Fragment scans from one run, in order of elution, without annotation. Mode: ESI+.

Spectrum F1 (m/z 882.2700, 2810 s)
     peak_mz    Rel. Int.
-------------------------
    282.1518           17
    283.0334           21
    355.1268           31
    356.1514           43
    357.1596           82
    358.1851           41
    359.1778           17
    373.1407           20
    447.0314           18
    505.1521           19
    697.6528           18
    794.5941           44
    795.6350           64
    819.2097          100

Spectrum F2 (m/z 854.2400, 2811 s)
     peak_mz    Rel. Int.
-------------------------
    184.1069            7
    355.0152           10
    356.0963           14
    357.1242           28
    358.1725           16
    431.1432            7
    447.1677           12
    505.1659            9
    669.5692            9
    794.6498           10
    795.6454           10
    817.4395            7
    818.5424           18
    819.2571          100

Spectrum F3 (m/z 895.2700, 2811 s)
     peak_mz    Rel. Int.
-------------------------
    556.4403           33
    617.6681           36
    709.7075           67
    710.7156           72
    779.6492           51
    807.6119           90
    808.5540           46
    809.5521           41
    810.5035           35
    821.3226           37
    835.6837          100
    837.9307           33
    838.8281           36
    877.6676           54

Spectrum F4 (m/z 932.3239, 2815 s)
     peak_mz    Rel. Int.
-------------------------
    268.9780            3
    286.9885          100
    287.9911           14
    336.2231            3
    342.7373            3
    348.1649            4
    372.3914            4
    473.3066            3

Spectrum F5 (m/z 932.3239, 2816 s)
     peak_mz    Rel. Int.
-------------------------
    269.1869            3
    286.9498          100
    287.9629           14
    305.1528            4
    348.2631           17
    349.1133           14
    627.6810           23
    668.6490            7
    845.4792            8
    870.3453            6
    874.0168            4
    874.7251            4
    896.2396            5
    914.6549           20

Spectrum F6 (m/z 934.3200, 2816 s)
     peak_mz    Rel. Int.
-------------------------
    286.9284           79
    287.9812           29
    629.5470          100
    649.3524           11
    650.5093           12
    674.5435           48
    772.6207           11
    828.6755           14
    871.7072           12
    874.6362           23
    876.5098           38
    889.6206           15
    915.9771           42
    916.7443           51

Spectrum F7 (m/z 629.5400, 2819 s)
     peak_mz    Rel. Int.
-------------------------
    163.1119            3
    203.2383            5
    267.3361            7
    269.2627            5
    270.2033            5
    271.2302            8
    289.2138            5
    327.3413            4
    341.3202           77
    342.3047          100
    343.3254           45
    345.3170           23
    555.5599            3
    611.5766            9

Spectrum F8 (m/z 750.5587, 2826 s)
     peak_mz    Rel. Int.
-------------------------
    184.0333          100
    359.2599            4
    392.3002           11
    496.3768            5
    497.4611            3
    609.5120           14
    691.5304            6
    732.6504           37

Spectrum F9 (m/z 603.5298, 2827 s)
     peak_mz    Rel. Int.
-------------------------
    149.0510           16
    175.0500           16
    177.0662           16
    245.1420           26
    249.2352           16
    263.1676           86
    265.2236           41
    267.2045           53
    319.2296          100
    341.2627           26
    529.5375           39
    545.4278           28
    547.4514           22
    585.4808           45

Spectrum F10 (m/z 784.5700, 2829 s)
     peak_mz    Rel. Int.
-------------------------
    184.0365          100
    185.0199           22
    186.0071            6
    643.5815            8
    724.5754           10
    725.5985           18
    741.4530            5
    766.7761            7

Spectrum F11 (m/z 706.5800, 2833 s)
     peak_mz    Rel. Int.
-------------------------
    124.9990            6
    184.0720          100
    185.0757           14
    186.0764           12

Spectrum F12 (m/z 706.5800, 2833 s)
     peak_mz    Rel. Int.
-------------------------
    184.0007          100
    184.9732           29
    185.9896           23
    688.6066           13

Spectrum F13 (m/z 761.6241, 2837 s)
     peak_mz    Rel. Int.
-------------------------
    183.9499          100
    184.9440           14
    576.4726            6
    620.5172           17
    621.7182            3
    637.5665            3
    701.6185            3
    702.5945           11
    718.4280           10
    719.5576            4
    725.6429            4
    743.6162           14
    744.4410            5
    761.6146           11

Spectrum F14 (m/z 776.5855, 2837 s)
     peak_mz    Rel. Int.
-------------------------
    184.0115           18
    392.2788            4
    591.5692            9
    635.5575          100
    650.6854            8
    717.5309           13
    718.6150           11
    732.9038            3
    741.0035            3
    758.6642           16

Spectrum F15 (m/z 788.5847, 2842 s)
     peak_mz    Rel. Int.
-------------------------
    184.0068           40
    603.5557          100
    647.5394           72
    729.5112           11
    730.5325            4
    745.4622            5
    769.6970            5
    770.6615           15

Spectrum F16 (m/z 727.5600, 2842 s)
     peak_mz    Rel. Int.
-------------------------
    146.9807           13
    542.4865           13
    543.4910           30
    544.4934           97
    667.4819           14
    668.4847          100
    727.5578           22

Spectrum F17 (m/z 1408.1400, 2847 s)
     peak_mz    Rel. Int.
-------------------------
    703.6382           57
    704.6726          100
    705.6283           58
    706.3142            4
    718.7507            5
    886.7266           30
    887.7498           77
    888.7136           55

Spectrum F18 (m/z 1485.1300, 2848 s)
     peak_mz    Rel. Int.
-------------------------
    703.6068           51
    781.8499            5
    782.6168           84
    796.5968            9
    964.7980            5
    965.7056          100

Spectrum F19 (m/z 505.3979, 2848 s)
     peak_mz    Rel. Int.
-------------------------
    184.0863           17
    281.0914           22
    283.1832           25
    417.2033           15
    431.2821           13
    445.3416           23
    447.2331           18
    459.3882           16
    460.2928           40
    486.7491           16
    487.4603          100
    488.3421           35
    489.1476           19
    496.7704           21

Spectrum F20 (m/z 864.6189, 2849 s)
     peak_mz    Rel. Int.
-------------------------
    184.0464           16
    402.4727           15
    665.6219           10
    679.6541           86
    723.6604           14
    779.5930           13
    801.7655           13
    804.6177           15
    805.6226           21
    806.6327          100
    819.6041           11
    829.6371            9
    846.7103           69
    847.7297           14

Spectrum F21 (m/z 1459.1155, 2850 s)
     peak_mz    Rel. Int.
-------------------------
    703.6235           55
    704.6040           47
    717.7295            4
    730.6439            9
    756.5999           77
    757.5817           80
    770.6702            6
    771.6351            9
    939.6621           77
    940.6538          100
    941.3182            5
   1401.1449            4

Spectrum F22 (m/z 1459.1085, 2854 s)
     peak_mz    Rel. Int.
-------------------------
    703.6163           51
    756.5985           76
    770.6437            8
    939.6465          100

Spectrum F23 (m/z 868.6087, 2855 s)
     peak_mz    Rel. Int.
-------------------------
    184.0479           12
    257.9927           50
    584.2155           17
    611.6436           44
    653.5343           17
    683.6652          100
    767.6921           19
    781.3713           13
    809.6230           23
    810.6489           17
    832.7395           12
    849.8127           13
    850.6979           75
    851.8127           21

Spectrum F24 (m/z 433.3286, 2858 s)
     peak_mz    Rel. Int.
-------------------------
    127.0698           58
    141.1016           84
    148.9852           23
    275.1588           99
    289.0898          100
    293.1999           32
    307.1854           28
    320.9547           49
    322.9202           39
    370.2887            6
    397.3635            6
    398.4295            5
    415.3783           35
    416.3633           16

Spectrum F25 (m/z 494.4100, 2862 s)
     peak_mz    Rel. Int.
-------------------------
    184.0274            4
    448.3367           21
    449.3550          100
    450.0117            3
    476.3603           12

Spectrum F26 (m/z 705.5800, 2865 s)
     peak_mz    Rel. Int.
-------------------------
    184.0722          100
    185.0759           27
    186.0766           11

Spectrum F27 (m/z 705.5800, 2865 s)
     peak_mz    Rel. Int.
-------------------------
    183.9776          100
    184.9960           30
    185.9894           13
    687.5953           17

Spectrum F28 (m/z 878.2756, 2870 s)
     peak_mz    Rel. Int.
-------------------------
    110.8615            6
    146.9811           17
    184.0720          100
    208.0002            7
    355.0690           13
    390.0761            6
    537.6265            6
    552.3154            6
    614.7897            6
    667.9840            7
    695.4943           34
    731.3362            8
    801.4330            6
    867.4368            6

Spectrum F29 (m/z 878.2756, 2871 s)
     peak_mz    Rel. Int.
-------------------------
    281.0675           23
    340.9263           14
    355.0382          100
    371.0963           43
    429.1606           22
    445.0923           33
    503.1380           32
    519.1130           12
    695.5765           14
    791.5583           13
    815.1565           62
    819.6443           53
    859.8605           13
    860.7531           21

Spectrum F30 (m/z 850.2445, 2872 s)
     peak_mz    Rel. Int.
-------------------------
    281.0546           16
    355.0460           75
    371.1909           24
    429.0858           21
    445.1712           25
    503.1091           21
    512.3821           37
    665.7413           26
    763.5701           18
    790.5685           17
    814.6951           22
    815.3260          100
    831.7313           16
    832.7227           32

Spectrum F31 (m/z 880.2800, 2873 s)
     peak_mz    Rel. Int.
-------------------------
    352.3123           29
    355.0997           53
    356.0905           28
    357.1141           34
    371.0190           21
    431.1727           22
    635.6697           30
    636.5815           85
    793.5625          100
    817.1213           58
    820.5693           65
    821.6731           22
    835.6974           29
    862.7430           55

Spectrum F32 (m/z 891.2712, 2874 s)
     peak_mz    Rel. Int.
-------------------------
    611.6023           33
    631.5896           31
    703.7877           26
    705.5627           32
    706.7487           43
    716.2570           29
    767.7419           27
    803.6493           34
    830.8031           28
    831.7649           32
    833.7183           25
    859.5509           46
    872.8049          100
    873.6693           82

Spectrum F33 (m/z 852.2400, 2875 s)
     peak_mz    Rel. Int.
-------------------------
    184.0815           13
    355.1008           22
    357.0984           27
    371.2491           11
    372.1744           11
    445.1956           12
    667.6829           22
    765.5784           16
    792.7665           20
    793.5522           44
    817.1354          100
    833.9205           18
    834.7279           31
    835.6080           15

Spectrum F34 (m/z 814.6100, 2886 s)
     peak_mz    Rel. Int.
-------------------------
    184.0061           12
    627.6240            4
    628.6923            7
    629.5940          100
    630.2178            3
    673.5739           19
    756.6531            4
    796.6725            4

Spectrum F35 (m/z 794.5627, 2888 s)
     peak_mz    Rel. Int.
-------------------------
    183.9858          100
    403.3092            4
    577.5613           15
    609.6382            5
    653.6061           28
    735.4818           19
    759.6591            3
    762.6649            4
    776.7057            5

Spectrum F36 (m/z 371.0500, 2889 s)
     peak_mz    Rel. Int.
-------------------------
    128.9837           14
    146.9833           14
    194.9622           25
    241.1398           15
    259.1297           45
    268.2594            4
    294.9029           13
    311.0003           12
    312.8968            4
    325.2630            5
    326.3528            5
    328.9785          100
    353.1734           29
    355.0486           28

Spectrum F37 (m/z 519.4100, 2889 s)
     peak_mz    Rel. Int.
-------------------------
    100.1112           89
    109.1005           46
    155.0122           30
    186.9092           31
    221.1611           29
    280.2628          100
    281.2671           44
    318.0022           31
    358.2630           35
    418.2226           42
    426.1118           37
    474.2840           45
    500.4775           77
    501.4832           85

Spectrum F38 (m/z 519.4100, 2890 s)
     peak_mz    Rel. Int.
-------------------------
    264.2721            5
    281.0714            5
    389.3298            5
    445.3235            5
    459.3774            6
    460.4025            7
    461.2605           12
    473.5470            7
    474.4055           19
    483.4810            4
    500.5030           17
    501.4449           60
    502.5161          100
    503.3190           19

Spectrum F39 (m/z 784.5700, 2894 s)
     peak_mz    Rel. Int.
-------------------------
    184.0050          100
    184.9705           24
    186.0019            9
    599.5227           21
    643.5577            9
    725.5677            6
    726.6714           12
    766.7402            6

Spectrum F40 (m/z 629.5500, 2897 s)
     peak_mz    Rel. Int.
-------------------------
    271.1907            7
    341.3033          100
    342.2747           12
    343.2725            6
    345.2651            7
    611.4916            5

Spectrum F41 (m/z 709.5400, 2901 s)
     peak_mz    Rel. Int.
-------------------------
    124.9991            4
    184.0722          100
    185.0758           36
    186.0765           31
    187.0799            4

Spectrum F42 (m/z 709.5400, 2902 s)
     peak_mz    Rel. Int.
-------------------------
    183.9794          100
    184.9581           48
    186.0169           38
    186.9754            6

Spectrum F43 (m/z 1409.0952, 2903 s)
     peak_mz    Rel. Int.
-------------------------
    703.6477           52
    704.6630           52
    706.6365           71
    707.6417           58
    717.6860            4
    720.6865            7
    721.6685            9
    887.7584            3
    889.6559           78
    890.6902          100

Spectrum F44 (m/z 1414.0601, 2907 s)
     peak_mz    Rel. Int.
-------------------------
    706.6665           63
    707.6224          100
    708.5813           55
    720.5793            9
    721.6871           14
    722.6064            8
    890.6820            6
    891.6625            4
   1354.9899            6

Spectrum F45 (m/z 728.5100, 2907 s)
     peak_mz    Rel. Int.
-------------------------
    146.9809          100
    184.0721            5
    413.2042            4
    523.4688           49
    545.4510           91
    669.4426           69
    728.5156           42

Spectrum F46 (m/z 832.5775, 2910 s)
     peak_mz    Rel. Int.
-------------------------
    183.9941          100
    355.0226           12
    647.5282           28
    648.5211            4
    771.9042            5
    772.5286           22
    773.5059            8
    814.7817            6

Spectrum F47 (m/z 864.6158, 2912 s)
     peak_mz    Rel. Int.
-------------------------
    603.7485            5
    651.7036            6
    679.6019           20
    723.7061            3
    728.5708           15
    746.4412            3
    805.6348            5
    806.7059          100
    846.6156           12

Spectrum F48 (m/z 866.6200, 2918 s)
     peak_mz    Rel. Int.
-------------------------
    184.0613           13
    625.6270            6
    653.6036            7
    681.5920          100
    682.4905            7
    683.5029            8
    728.6261           12
    803.4061            8
    806.6965           23
    807.6324           21
    808.7766           52
    828.6371            7
    848.5846           36
    849.6454            6

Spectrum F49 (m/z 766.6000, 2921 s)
     peak_mz    Rel. Int.
-------------------------
    183.9718          100
    496.4094            7
    583.6111            5
    623.5907            3
    624.6237            6
    625.5684           49
    707.5304           17
    708.6169           14
    721.4565           17
    748.6051            4
    749.5734            4

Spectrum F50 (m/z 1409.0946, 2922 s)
     peak_mz    Rel. Int.
-------------------------
    703.6439           57
    704.3657            4
    706.6410           79
    717.7501            4
    720.7426            9
    889.6543          100

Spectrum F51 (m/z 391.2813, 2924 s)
     peak_mz    Rel. Int.
-------------------------
    113.0999           33
    148.9779           94
    166.9870           16
    261.0243           20
    279.1352          100
    373.2753            4

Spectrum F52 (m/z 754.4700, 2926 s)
     peak_mz    Rel. Int.
-------------------------
    146.9810           11
    184.0723           13
    219.1731           13
    318.1432          100
    549.4846            5
    571.4669           12
    695.4584            7

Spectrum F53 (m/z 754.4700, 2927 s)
     peak_mz    Rel. Int.
-------------------------
    318.1307           42
    536.3060          100
    571.4962            6
    695.5178           43

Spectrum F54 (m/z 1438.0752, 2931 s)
     peak_mz    Rel. Int.
-------------------------
    706.5950           91
    720.6152           13
    732.6042          100
    733.3072            4
    746.5895           14
    889.6665            6
    915.6882            5
   1379.1104            5

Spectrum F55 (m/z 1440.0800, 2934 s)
     peak_mz    Rel. Int.
-------------------------
    706.6003           62
    707.6138           92
    708.5969           51
    720.6096            8
    721.6174           13
    722.6013            7
    732.6166           53
    733.6199          100
    734.6154           75
    746.5887            8
    747.6252           17
    748.6178           11
    916.7183            6
   1381.0696           12

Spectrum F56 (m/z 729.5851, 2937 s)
     peak_mz    Rel. Int.
-------------------------
    184.0161          100
    185.0115           11
    547.5231            4
    670.5175            8
    671.4839           43
    712.6902            9

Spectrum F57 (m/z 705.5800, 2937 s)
     peak_mz    Rel. Int.
-------------------------
    166.1475            5
    184.0314          100
    185.0821           33
    555.4760            8
    589.6117            5
    687.6152           17

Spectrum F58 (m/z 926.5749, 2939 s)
     peak_mz    Rel. Int.
-------------------------
    481.3820           32
    518.5204           23
    550.7042           51
    670.1490           26
    767.8951           25
    816.7172           38
    826.6284           27
    850.4962           30
    857.8069           37
    866.6715           55
    867.7139           62
    868.7626           26
    890.7130           36
    908.7030          100

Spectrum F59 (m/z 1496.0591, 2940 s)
     peak_mz    Rel. Int.
-------------------------
    509.9319            7
    706.6368           40
    720.7266           19
    732.6918           72
    746.6079           23
    748.6642            9
    762.6039           14
    764.7012          100
    776.6699            7
    778.6107            6
    790.6808           80
    915.7554           11
   1129.2917           10
   1129.9268           13

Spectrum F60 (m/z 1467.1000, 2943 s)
     peak_mz    Rel. Int.
-------------------------
    732.6198           46
    733.6011          100
    734.6073           95
    735.6007           44
    746.6134            7
    747.6279           15
    748.6047           14
    749.5917            7
    916.6887            5
    917.7272            6
    918.8018            4
   1408.1332            9

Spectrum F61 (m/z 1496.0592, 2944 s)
     peak_mz    Rel. Int.
-------------------------
    732.5970           60
    733.5346           23
    734.7383           20
    746.8923           15
    748.6279           18
    749.6360           29
    750.6976           13
    764.6031           29
    765.5820           29
    766.5973          100
    780.7223           18
    792.6997           33
   1131.5210           13
   1439.1460           20

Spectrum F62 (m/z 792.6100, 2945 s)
     peak_mz    Rel. Int.
-------------------------
    183.9962           30
    185.0278            3
    605.7036            4
    606.6716            6
    607.6119           28
    623.5465          100
    650.6077            3
    651.6089           46
    733.5848           11
    734.5995           29
    774.6606           15
    775.6447            3

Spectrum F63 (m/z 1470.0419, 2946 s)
     peak_mz    Rel. Int.
-------------------------
    184.0719          100
    185.0758           11
    395.9699            6
    478.3221            6
    492.7278            5
    495.8932            5
    650.7653            6
    726.4170            5
    770.9357            5
    828.3068            5
   1181.8551            6
   1244.4513            7
   1297.6982           24
   1363.5468            6

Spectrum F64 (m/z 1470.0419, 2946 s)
     peak_mz    Rel. Int.
-------------------------
    706.6486           23
    707.6927           19
    733.4960           42
    735.8528           24
    737.8088           23
    738.6625           19
    747.7792           10
    748.6697           19
    764.5297           20
    765.6733           22
    843.0519           12
   1105.0620          100
   1117.7759           10
   1119.4049           14

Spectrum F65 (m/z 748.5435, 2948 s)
     peak_mz    Rel. Int.
-------------------------
    184.0706          100
    362.2485            5
    564.5907            3
    565.5740            6
    607.6296            4
    688.5935           24
    689.5579           21
    730.6285           49

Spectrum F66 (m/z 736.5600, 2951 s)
     peak_mz    Rel. Int.
-------------------------
    184.0720          100
    185.0758           32
    186.0763           32
    187.0797            6

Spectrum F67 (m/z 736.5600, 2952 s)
     peak_mz    Rel. Int.
-------------------------
    183.9905          100
    185.0172           42
    186.0102           48
    187.0035           12
    677.4816            6
    718.5543            4

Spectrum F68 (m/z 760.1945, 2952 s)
     peak_mz    Rel. Int.
-------------------------
    184.0153          100
    184.9301           10
    266.9792            9
    281.0146            9
    341.0005            6
    355.0921           83
    371.0895           87
    429.0995           26
    445.1335           43
    476.3724            6
    505.2075            6
    700.5496           13
    701.5422            6
    742.5494            6

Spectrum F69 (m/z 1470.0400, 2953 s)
     peak_mz    Rel. Int.
-------------------------
    124.9992            5
    184.0720          100
    185.0754           20
    186.0761           16
    187.0802            3
   1243.9707            4
   1297.4810           10

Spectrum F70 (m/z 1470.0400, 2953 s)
     peak_mz    Rel. Int.
-------------------------
    732.6621           13
    733.6423           28
    734.7786           55
    735.6917           94
    736.6605          100
    737.7488           36
    738.5925           29
    748.6964           22
    749.7635           19
    750.8048           16
    751.8390           11
    764.7627           11
   1104.3197           16
   1117.2490           13

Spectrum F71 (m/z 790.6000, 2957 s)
     peak_mz    Rel. Int.
-------------------------
    184.0318            8
    605.6272           43
    649.6232           71
    732.6069          100

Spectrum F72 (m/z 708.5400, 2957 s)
     peak_mz    Rel. Int.
-------------------------
    184.0721          100
    185.0757           26
    186.0765           11

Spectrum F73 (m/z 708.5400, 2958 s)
     peak_mz    Rel. Int.
-------------------------
    184.0511          100
    184.9917           33
    186.0467           15

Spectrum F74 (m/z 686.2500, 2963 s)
     peak_mz    Rel. Int.
-------------------------
    118.0492           72
    149.0452            6
    184.0720          100
    221.0834            9
    223.0802            5
    225.0425            6
    341.0131           10
    343.0130           13
    355.0667            7
    357.0652            7
    359.0267           13
    360.0216            8
    361.0240           20
    562.4778            6

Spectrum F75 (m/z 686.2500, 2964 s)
     peak_mz    Rel. Int.
-------------------------
    184.0105           27
    355.0251           27
    356.1363           10
    357.1970           14
    371.1078           27
    429.1752           41
    430.1402           29
    431.1012          100
    562.6443           24
    609.1522           89
    626.5018           25
    667.7800           12
    668.7488           15
    669.4809           12

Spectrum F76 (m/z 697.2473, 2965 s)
     peak_mz    Rel. Int.
-------------------------
    183.9849            7
    336.4056            4
    550.6643            3
    551.6365            6
    571.4794           12
    572.5085           34
    573.5291          100
    679.6141            9

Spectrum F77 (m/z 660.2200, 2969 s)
     peak_mz    Rel. Int.
-------------------------
    163.0592            9
    165.0560            5
    184.0717            5
    237.0776           92
    238.0784           51
    239.0743          100
    240.0756           22
    241.0704           15
    311.0958            4
    312.0948            3
    313.0946            7
    314.0929            3

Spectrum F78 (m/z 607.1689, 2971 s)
     peak_mz    Rel. Int.
-------------------------
    132.9664            7
    163.0184           82
    184.0411            7
    207.0675            5
    237.0768          100
    265.2319            9
    266.2562            6
    267.2955            6
    281.0381            6
    311.0990           82
    355.1986            3
    385.1300           95
    589.6552            5

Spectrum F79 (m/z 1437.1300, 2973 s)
     peak_mz    Rel. Int.
-------------------------
    704.6760            4
    705.6071           73
    732.5662          100
    733.4904            7
    746.6262            9
    915.6519           93
    916.8743            4
    917.8118            4

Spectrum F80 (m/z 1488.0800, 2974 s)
     peak_mz    Rel. Int.
-------------------------
    572.5331            6
    705.7838           10
    706.6235           77
    720.6986           12
    732.6262            7
    754.5969           18
    755.6196           31
    756.6140           25
    782.6447          100
    783.6405           15
    796.6508           16
    965.7313           17
    966.7191           14
   1429.0942            7

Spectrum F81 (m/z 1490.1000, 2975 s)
     peak_mz    Rel. Int.
-------------------------
    706.6076           16
    707.5969           21
    708.5923           10
    732.6388           89
    746.6410           14
    757.6470            6
    758.6346          100
    772.6107           13
    782.6348           14
    783.6371           31
    784.6990           20
    915.7532            6
    941.7574            6
   1431.1975            9

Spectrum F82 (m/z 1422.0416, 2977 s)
     peak_mz    Rel. Int.
-------------------------
    689.7130           48
    690.6133           71
    704.5620           38
    732.7233          100
    733.5692           40
    783.7498           27
    816.4884           33
    856.7395           33
    916.6301           31
   1239.0156           30
   1253.0018           24
   1361.8563           29
   1363.0399           65
   1404.0767           78

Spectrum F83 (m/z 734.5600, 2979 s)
     peak_mz    Rel. Int.
-------------------------
    184.0635          100
    185.0225           29
    186.0224           10

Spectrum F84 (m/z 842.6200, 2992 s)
     peak_mz    Rel. Int.
-------------------------
    184.0494            6
    655.6249            8
    656.6440           15
    657.6061          100
    782.6763            3
    783.5957           18
    784.6307           87
    785.4652            3
    824.7570           10

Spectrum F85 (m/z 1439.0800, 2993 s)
     peak_mz    Rel. Int.
-------------------------
    705.8246            6
    706.6125           90
    707.5924           75
    720.6316           10
    721.6906           11
    732.6202           95
    733.6349          100
    734.5734            8
    746.6029           11
    747.6285           15
    915.6227            8
    916.6981           17
    917.6978            9
   1380.1561           11

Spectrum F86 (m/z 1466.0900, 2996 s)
     peak_mz    Rel. Int.
-------------------------
    732.6414           54
    733.6545          100
    734.6581           62
    746.6509           10
    747.7026           14
    748.7198           10
    915.8102            3
    916.7228            7
    917.7531            5
   1407.1023            7

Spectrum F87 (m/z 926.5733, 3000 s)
     peak_mz    Rel. Int.
-------------------------
    283.1898           14
    300.0717           14
    393.3739           15
    497.4342           14
    644.2972           19
    666.5707           19
    764.9520           15
    786.6815           19
    799.6591           21
    822.7437           23
    837.7733           18
    866.6366           21
    868.5763           39
    908.6982          100

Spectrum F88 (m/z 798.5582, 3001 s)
     peak_mz    Rel. Int.
-------------------------
    183.9806           81
    385.2329           16
    414.2534           56
    478.3913            6
    496.4429            4
    613.6549            8
    614.6263            3
    615.6190            5
    657.4926            6
    738.5752           19
    739.5457           26
    740.6202           15
    780.6073          100
    781.6868            5

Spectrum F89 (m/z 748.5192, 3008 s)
     peak_mz    Rel. Int.
-------------------------
    184.0187           33
    361.2752           24
    388.2776          100
    388.9915            4
    390.2834            8
    607.5530            5
    688.5244            9
    689.5397            6
    730.5756           30

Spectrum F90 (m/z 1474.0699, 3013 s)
     peak_mz    Rel. Int.
-------------------------
    732.5740           55
    734.7206           10
    741.5049            9
    742.7577          100
    746.6932           44
    747.8026           10
    754.7562            9
    758.6801           11
    769.2944           12
    795.6040            7
    924.4396           15
   1122.0602            7
   1301.8337           13
   1423.8956            8

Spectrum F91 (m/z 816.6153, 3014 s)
     peak_mz    Rel. Int.
-------------------------
    183.9828           11
    629.5775            3
    631.6245           28
    675.5940          100
    758.6726           21
    797.6932            3
    798.6919            9

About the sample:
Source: Mus musculus
Instrument: LTQ Orbitrap Velos
Method: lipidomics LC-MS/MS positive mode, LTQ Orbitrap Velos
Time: 1 days
Material: lung
Dataset: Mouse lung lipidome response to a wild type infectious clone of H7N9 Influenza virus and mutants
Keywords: omics, lipidomics, H7N9
